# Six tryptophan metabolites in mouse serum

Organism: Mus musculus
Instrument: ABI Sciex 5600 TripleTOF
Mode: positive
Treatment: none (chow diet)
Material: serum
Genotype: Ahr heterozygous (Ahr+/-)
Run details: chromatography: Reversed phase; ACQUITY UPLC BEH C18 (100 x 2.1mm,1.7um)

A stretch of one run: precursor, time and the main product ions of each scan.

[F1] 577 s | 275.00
mass_to_charge: [69.071, 81.071, 83.085, 95.088, 119.088, 121.103, 133.100, 144.043, 175.146, 185.136, 221.156, 229.157, 239.170]
relInt: [6.40, 4.62, 4.68, 15.01, 8.40, 11.30, 7.55, 3.08, 23.77, 6.98, 45.80, 5.83, 100.00]

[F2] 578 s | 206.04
mass_to_charge: [160.109]
relInt: [100.00]

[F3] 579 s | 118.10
mass_to_charge: [55.934, 56.939, 58.065, 59.074, 71.929, 71.940, 72.937, 76.931, 89.939]
relInt: [20.48, 3.25, 96.88, 28.81, 17.19, 3.66, 100.00, 8.98, 19.63]

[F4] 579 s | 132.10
mass_to_charge: [55.935, 56.937, 62.928, 71.930, 72.929, 72.937, 73.936, 88.016, 89.940, 90.904, 90.941, 103.952, 113.955]
relInt: [38.48, 34.50, 18.14, 26.66, 39.04, 59.08, 64.40, 21.45, 62.35, 100.00, 38.43, 5.83, 48.80]

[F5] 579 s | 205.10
mass_to_charge: [70.956, 77.040, 91.054, 130.924, 141.066, 146.060]
relInt: [16.36, 17.04, 37.06, 100.00, 46.14, 23.47]

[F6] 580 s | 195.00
mass_to_charge: [77.036, 91.048, 93.036, 135.038, 137.053, 163.077, 167.065]
relInt: [8.49, 18.46, 9.33, 11.24, 33.96, 98.78, 100.00]

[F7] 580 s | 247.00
mass_to_charge: [69.072, 98.973, 124.987, 153.021, 170.986, 171.104, 172.003, 173.009, 173.134, 189.009, 229.139]
relInt: [3.51, 8.40, 14.16, 5.22, 5.52, 21.11, 5.54, 14.29, 5.55, 11.60, 100.00]

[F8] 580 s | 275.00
mass_to_charge: [83.087, 113.939, 126.989, 144.049, 166.040, 257.045]
relInt: [15.51, 6.05, 12.78, 13.61, 7.31, 100.00]

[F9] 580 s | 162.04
mass_to_charge: [70.069, 73.028, 116.069, 133.060, 144.068]
relInt: [5.00, 100.00, 45.85, 9.20, 4.79]

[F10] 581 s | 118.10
mass_to_charge: [55.934, 56.943, 58.064, 59.073, 71.929, 71.938, 72.937, 76.930, 89.938]
relInt: [34.62, 6.23, 100.00, 29.17, 35.29, 5.84, 96.00, 6.04, 30.05]

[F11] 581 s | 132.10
mass_to_charge: [55.934, 62.929, 71.928, 72.936, 73.939, 86.098, 89.938, 90.904, 90.943, 103.956]
relInt: [9.28, 46.29, 31.59, 100.00, 39.14, 11.52, 37.28, 27.61, 7.89, 8.44]

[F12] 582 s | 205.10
mass_to_charge: [65.040, 72.043, 149.022, 187.021, 187.116]
relInt: [32.23, 33.94, 100.00, 27.33, 54.69]

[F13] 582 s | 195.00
mass_to_charge: [91.055, 95.052, 107.084, 121.071, 125.099, 137.064, 152.070, 154.026, 163.069, 167.080]
relInt: [8.79, 44.90, 9.53, 20.28, 41.21, 43.14, 11.36, 68.60, 100.00, 35.72]

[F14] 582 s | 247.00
mass_to_charge: [55.053, 97.097, 124.989, 125.098, 143.076, 170.994, 171.102, 229.148]
relInt: [5.14, 4.55, 7.75, 25.85, 11.05, 40.78, 24.48, 100.00]

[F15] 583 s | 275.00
mass_to_charge: [72.934, 79.056, 121.064, 149.095, 163.077, 177.093, 257.047, 257.064]
relInt: [14.40, 10.00, 18.55, 13.73, 7.18, 22.43, 100.00, 27.04]

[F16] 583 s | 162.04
mass_to_charge: [70.064, 73.028, 82.013, 116.072, 120.941]
relInt: [13.34, 100.00, 8.89, 49.41, 10.79]

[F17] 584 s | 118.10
mass_to_charge: [55.934, 56.943, 57.932, 58.066, 59.072, 71.929, 72.938, 76.935, 89.940, 89.947, 100.942]
relInt: [36.30, 4.32, 4.84, 100.00, 40.31, 26.29, 95.75, 4.46, 15.25, 3.62, 3.83]

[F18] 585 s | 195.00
mass_to_charge: [77.039, 95.049, 117.063, 121.060, 123.045, 135.119, 163.080, 177.093]
relInt: [15.27, 29.69, 9.41, 28.71, 48.27, 30.35, 100.00, 34.74]

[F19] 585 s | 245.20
mass_to_charge: [141.934, 245.200]
relInt: [100.00, 98.56]

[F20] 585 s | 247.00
mass_to_charge: [55.055, 97.101, 124.086, 125.099, 129.046, 143.069, 171.103, 175.111, 177.087, 229.141, 229.186]
relInt: [13.82, 12.55, 4.61, 4.63, 9.41, 7.43, 28.99, 8.22, 8.27, 100.00, 12.54]

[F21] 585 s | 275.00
mass_to_charge: [67.057, 72.936, 113.963, 144.046, 177.086, 190.009, 234.999, 257.052, 257.091]
relInt: [5.29, 16.56, 100.00, 46.53, 17.20, 35.64, 9.90, 31.09, 10.36]

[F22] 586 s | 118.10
mass_to_charge: [55.933, 58.065, 59.074, 71.930, 72.937, 76.932, 89.939, 116.058]
relInt: [24.43, 100.00, 28.10, 30.08, 94.82, 7.37, 26.78, 6.03]

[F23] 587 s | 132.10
mass_to_charge: [55.934, 62.930, 62.982, 71.931, 72.929, 72.937, 73.029, 73.938, 86.103, 90.902, 90.938, 103.961, 114.965]
relInt: [37.01, 100.00, 23.11, 34.57, 14.92, 67.63, 9.95, 30.03, 5.40, 97.71, 22.20, 5.94, 12.49]

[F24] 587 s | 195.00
mass_to_charge: [55.938, 77.036, 95.050, 121.031, 135.088, 135.118, 149.078, 149.135, 161.095, 163.078, 167.064]
relInt: [6.89, 24.26, 35.92, 30.42, 10.71, 21.42, 22.50, 22.51, 11.70, 100.00, 11.91]

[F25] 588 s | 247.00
mass_to_charge: [170.990, 171.103, 172.857, 229.146]
relInt: [6.84, 20.53, 6.88, 100.00]

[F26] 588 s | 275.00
mass_to_charge: [113.965, 115.054, 171.002, 183.000, 197.022, 239.146]
relInt: [100.00, 12.26, 44.83, 15.45, 32.06, 53.00]

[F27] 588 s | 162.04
mass_to_charge: [70.063, 73.028, 88.077, 98.964, 116.073, 144.064]
relInt: [3.26, 100.00, 5.48, 5.80, 41.19, 7.01]

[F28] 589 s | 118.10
mass_to_charge: [55.933, 56.943, 58.065, 59.072, 59.930, 71.928, 72.937, 76.930, 89.940]
relInt: [25.10, 3.62, 100.00, 27.22, 6.49, 37.67, 98.58, 9.99, 25.46]

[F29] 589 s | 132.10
mass_to_charge: [55.935, 56.933, 62.930, 71.931, 72.938, 73.938, 90.903, 90.939, 103.957, 113.952, 113.962]
relInt: [16.66, 10.35, 38.77, 59.91, 100.00, 49.24, 73.24, 38.26, 15.73, 7.32, 3.66]

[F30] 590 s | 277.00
mass_to_charge: [259.139]
relInt: [100.00]
